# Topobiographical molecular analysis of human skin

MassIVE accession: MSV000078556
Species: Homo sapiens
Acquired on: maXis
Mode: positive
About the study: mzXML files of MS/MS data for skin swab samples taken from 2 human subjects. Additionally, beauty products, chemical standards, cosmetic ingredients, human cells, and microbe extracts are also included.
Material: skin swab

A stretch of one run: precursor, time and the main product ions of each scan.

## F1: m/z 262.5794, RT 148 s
**DOMINANT (>20%)** 185.116	209.151	227.163	251.085	155.087	243.228	101.057	172.088	227.066	244.072

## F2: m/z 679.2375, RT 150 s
**DOMINANT (>20%)** 365.132	337.099	366.136
**INTERMEDIATE (5-20%)** 339.110	338.106	269.041	307.024	344.162	381.119	204.012

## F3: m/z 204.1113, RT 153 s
**DOMINANT (>20%)** 158.116	202.179
**INTERMEDIATE (5-20%)** 145.061	143.104	202.043	173.052	169.121	181.948	141.069	183.012

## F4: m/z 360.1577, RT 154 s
**DOMINANT (>20%)** 163.074	105.032
**INTERMEDIATE (5-20%)** 164.079
**MINOR (<5%)** 221.114	198.925	183.098	210.083	358.221	124.049	358.247

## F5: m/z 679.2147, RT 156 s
**DOMINANT (>20%)** 365.133	337.103	366.135
**INTERMEDIATE (5-20%)** 338.111	250.113	461.796	513.767	367.175	116.985	625.762

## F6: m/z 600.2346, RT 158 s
**DOMINANT (>20%)** 249.110	267.122
**INTERMEDIATE (5-20%)** 365.135	159.079	250.112	187.073	251.122	205.083	218.082	204.077

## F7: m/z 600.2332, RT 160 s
**DOMINANT (>20%)** 249.110	267.121	250.114
**INTERMEDIATE (5-20%)** 251.124	265.107	365.129	205.082	189.089	268.122	401.156

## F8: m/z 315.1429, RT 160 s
**DOMINANT (>20%)** 149.058	105.032
**INTERMEDIATE (5-20%)** 279.140	177.088	150.062	103.053	120.077	211.074	178.091	207.091

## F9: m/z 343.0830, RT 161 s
**DOMINANT (>20%)** 163.073	105.033
**INTERMEDIATE (5-20%)** 181.049	164.077	106.033	276.256	325.089	326.020	272.122	127.120

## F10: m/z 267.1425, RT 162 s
**DOMINANT (>20%)** 249.111	265.139	265.105	249.143	175.108	95.082	173.057
**INTERMEDIATE (5-20%)** 237.085	265.242	105.033

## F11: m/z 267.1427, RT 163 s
**DOMINANT (>20%)** 265.139	249.108	205.083	249.146	127.075	207.097	145.060	265.101	149.059	217.081

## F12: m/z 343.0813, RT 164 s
**DOMINANT (>20%)** 163.073	105.031
**INTERMEDIATE (5-20%)** 181.049	164.077	182.052	123.009	325.092	300.110	137.057	120.096

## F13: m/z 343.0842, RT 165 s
**DOMINANT (>20%)** 163.074	181.047	105.032
**INTERMEDIATE (5-20%)** 164.076	163.133	182.049	185.112	190.118	127.041	140.901

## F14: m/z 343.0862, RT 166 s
**DOMINANT (>20%)** 163.074	181.048	105.031
**INTERMEDIATE (5-20%)** 163.131	164.076	325.086	341.194	170.065	180.156
**MINOR (<5%)** 109.070

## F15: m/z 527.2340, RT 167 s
**DOMINANT (>20%)** 365.133	366.139	181.048
**INTERMEDIATE (5-20%)** 525.232	343.106	163.078	147.046	171.078	331.057	358.067

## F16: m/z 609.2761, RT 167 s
**DOMINANT (>20%)** 267.154
**INTERMEDIATE (5-20%)** 268.159	293.146	337.093	366.142	116.981	365.132	235.038	351.088	198.121

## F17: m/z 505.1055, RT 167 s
**DOMINANT (>20%)** 267.155	209.151	211.169	193.153	181.044	121.104	299.071	281.056	329.010	399.238

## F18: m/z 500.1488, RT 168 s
**DOMINANT (>20%)** 181.048	343.097	337.102
**INTERMEDIATE (5-20%)** 325.088	338.108	199.055	200.065	261.112	191.139	153.054

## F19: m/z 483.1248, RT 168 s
**DOMINANT (>20%)** 181.048	199.058	185.114
**INTERMEDIATE (5-20%)** 343.103	182.054	231.065	325.092	140.047	153.052	197.112

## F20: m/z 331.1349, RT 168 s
**DOMINANT (>20%)** 149.058	105.032
**INTERMEDIATE (5-20%)** 277.122	287.127	157.064	329.158	313.143	150.065	230.072	185.114

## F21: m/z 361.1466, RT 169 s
**DOMINANT (>20%)** 163.073	105.032
**INTERMEDIATE (5-20%)** 164.077	317.143	181.085	106.035	343.152	191.044	167.067	151.075

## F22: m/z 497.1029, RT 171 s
**DOMINANT (>20%)** 181.048	337.104
**INTERMEDIATE (5-20%)** 199.058	281.153	343.097	338.110	182.053	149.059	267.158	171.064

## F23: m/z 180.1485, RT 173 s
**DOMINANT (>20%)** 163.130	107.068
**INTERMEDIATE (5-20%)** 133.059	165.135	145.125	164.136	101.093	141.066	159.969	108.020

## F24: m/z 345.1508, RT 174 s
**DOMINANT (>20%)** 163.074	185.113	105.032	137.058	164.079
**INTERMEDIATE (5-20%)** 181.047	295.135	145.061	106.036	329.165

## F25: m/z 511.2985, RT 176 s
**DOMINANT (>20%)** 267.156	268.156
**INTERMEDIATE (5-20%)** 297.099	401.119	285.126	327.086	388.157	136.077	175.074	215.028

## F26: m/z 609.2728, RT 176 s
**DOMINANT (>20%)** 267.155
**INTERMEDIATE (5-20%)** 365.137	297.153	366.131	268.155	265.106	107.084	271.096	436.758	581.270

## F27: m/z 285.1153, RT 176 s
**DOMINANT (>20%)** 263.077	265.145	125.059	225.014	127.072	261.037	266.136	171.072	245.069	97.101

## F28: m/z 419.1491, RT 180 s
**DOMINANT (>20%)** 205.084	167.069	265.105	217.085	173.058	235.093	145.062	330.107	383.149	331.113

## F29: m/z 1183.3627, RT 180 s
**DOMINANT (>20%)** 603.203	604.208
**INTERMEDIATE (5-20%)** 605.208	205.085	420.168	441.153	235.094	599.259	167.067
**MINOR (<5%)** 598.253

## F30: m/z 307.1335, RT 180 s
**DOMINANT (>20%)** 228.059	106.035	303.103	263.077	193.157	200.073	224.024	305.138	189.131	219.138

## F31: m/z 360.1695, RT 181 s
**DOMINANT (>20%)** 163.073	105.033
**INTERMEDIATE (5-20%)** 164.075	116.052	106.036	321.107
**MINOR (<5%)** 120.076	136.070	199.180	126.987

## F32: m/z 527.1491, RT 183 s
**DOMINANT (>20%)** 181.049	365.135	343.099
**INTERMEDIATE (5-20%)** 185.077	182.054	125.059	199.056	153.053	344.104	325.089

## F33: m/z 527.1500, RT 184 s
**DOMINANT (>20%)** 181.048	365.134	343.101	185.079	182.055	199.058
**INTERMEDIATE (5-20%)** 153.055	125.057	140.050	184.072

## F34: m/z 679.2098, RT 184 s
**DOMINANT (>20%)** 365.133	337.104	366.137
**INTERMEDIATE (5-20%)** 338.101	335.177
**MINOR (<5%)** 339.107	519.656	255.169	416.129	139.041

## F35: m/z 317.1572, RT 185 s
**DOMINANT (>20%)** 149.058	105.033	107.047	177.089	150.060
**INTERMEDIATE (5-20%)** 133.063	281.149	279.138	125.101	141.069

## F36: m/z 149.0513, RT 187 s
**DOMINANT (>20%)** 105.032
**INTERMEDIATE (5-20%)** 121.025	141.052	106.039	123.077

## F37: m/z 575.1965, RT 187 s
**DOMINANT (>20%)** 365.133	366.137
**INTERMEDIATE (5-20%)** 233.073	363.118	337.096	149.061	230.021	380.049	350.195	368.160

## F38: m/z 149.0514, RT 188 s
**DOMINANT (>20%)** 105.032
**INTERMEDIATE (5-20%)** 106.037	121.025	104.989	130.059	123.042	145.069	147.113

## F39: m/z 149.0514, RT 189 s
**DOMINANT (>20%)** 105.032
**INTERMEDIATE (5-20%)** 132.002	106.035	147.072	121.067
**MINOR (<5%)** 115.058

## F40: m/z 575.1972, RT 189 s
**DOMINANT (>20%)** 365.134	366.136
**INTERMEDIATE (5-20%)** 337.098	263.125	233.072	365.186	261.105
**MINOR (<5%)** 109.100	107.070	459.462

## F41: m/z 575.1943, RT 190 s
**DOMINANT (>20%)** 365.134	366.136	233.074
**INTERMEDIATE (5-20%)** 337.098	149.060	199.053	261.111	367.135
**MINOR (<5%)** 203.042	412.071

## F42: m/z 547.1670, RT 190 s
**DOMINANT (>20%)** 337.102
**INTERMEDIATE (5-20%)** 338.104	233.076	181.048	365.133	185.075	439.172	325.092
**MINOR (<5%)** 237.998	365.189

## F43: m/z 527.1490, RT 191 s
**DOMINANT (>20%)** 181.048
**INTERMEDIATE (5-20%)** 199.059	185.078	344.104	125.059	182.051	343.101	154.063	233.076	140.046

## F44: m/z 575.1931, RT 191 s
**DOMINANT (>20%)** 365.133	366.136
**INTERMEDIATE (5-20%)** 233.074	151.038	337.103	367.138	283.126	135.081	192.075	207.062

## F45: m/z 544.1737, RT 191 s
**DOMINANT (>20%)** 337.103	181.047	343.100	185.079	199.058
**INTERMEDIATE (5-20%)** 338.107	149.059	335.189	325.086	182.051

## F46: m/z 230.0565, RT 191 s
**DOMINANT (>20%)** 149.058	211.094	150.061	105.033
**INTERMEDIATE (5-20%)** 212.100	106.037	197.006	197.117	211.136	215.072

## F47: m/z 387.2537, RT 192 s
**DOMINANT (>20%)** 205.129
**INTERMEDIATE (5-20%)** 206.129	283.152	178.117	282.077	296.071	285.063	224.143	298.150	177.151

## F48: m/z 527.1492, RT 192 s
**DOMINANT (>20%)** 181.048	343.101	185.079
**INTERMEDIATE (5-20%)** 199.058	325.087	153.053	344.101	182.051
**MINOR (<5%)** 275.087	326.096

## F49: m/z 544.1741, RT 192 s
**DOMINANT (>20%)** 337.103	181.048	233.074	343.103
**INTERMEDIATE (5-20%)** 149.061	338.106	185.078	365.131	199.056	182.052

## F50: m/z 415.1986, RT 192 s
**DOMINANT (>20%)** 233.076
**INTERMEDIATE (5-20%)** 234.080	205.127	172.114
**MINOR (<5%)** 235.078	193.132	273.024	154.988	160.121	203.057

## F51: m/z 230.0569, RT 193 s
**DOMINANT (>20%)** 149.058	211.095	105.032	150.061
**INTERMEDIATE (5-20%)** 212.099	197.012
**MINOR (<5%)** 213.128	106.033	213.097	160.988

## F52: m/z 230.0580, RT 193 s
**DOMINANT (>20%)** 149.058	211.096
**INTERMEDIATE (5-20%)** 105.032	212.098	150.061
**MINOR (<5%)** 106.035	151.062	153.087	197.009	192.048

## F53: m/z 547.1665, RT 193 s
**DOMINANT (>20%)** 337.103	338.106
**INTERMEDIATE (5-20%)** 233.076	234.083	182.050	365.133	337.193
**MINOR (<5%)** 313.129	371.125	479.162

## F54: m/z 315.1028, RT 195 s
**DOMINANT (>20%)** 149.059	105.032	313.163
**INTERMEDIATE (5-20%)** 177.089	150.063	105.069	134.071	106.037	109.104	136.906

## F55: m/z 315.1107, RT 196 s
**DOMINANT (>20%)** 149.058	105.032	313.160
**INTERMEDIATE (5-20%)** 177.089	150.060	279.135	211.077	280.143	158.113	106.036

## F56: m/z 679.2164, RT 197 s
**DOMINANT (>20%)** 365.133	337.103	366.138
**INTERMEDIATE (5-20%)** 338.108	335.185	351.210	367.206	338.193	575.208	187.118

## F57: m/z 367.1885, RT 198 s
**DOMINANT (>20%)** 365.133
**INTERMEDIATE (5-20%)** 251.126
**MINOR (<5%)** 309.164	365.192	183.152	127.057	249.106	112.052	233.155	140.142

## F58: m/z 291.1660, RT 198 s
**DOMINANT (>20%)** 201.111	273.168
**INTERMEDIATE (5-20%)** 129.053	111.043	183.099	202.114	101.058	274.173
**MINOR (<5%)** 184.106	147.063

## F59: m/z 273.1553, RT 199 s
**DOMINANT (>20%)** 129.054	201.111	111.044	101.060	149.057
**INTERMEDIATE (5-20%)** 183.100	257.244	221.040	105.031	130.055

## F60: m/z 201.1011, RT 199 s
**DOMINANT (>20%)** 129.053	111.043	101.058
**INTERMEDIATE (5-20%)** 112.044	130.059	155.104	137.097	165.093	183.100	102.061
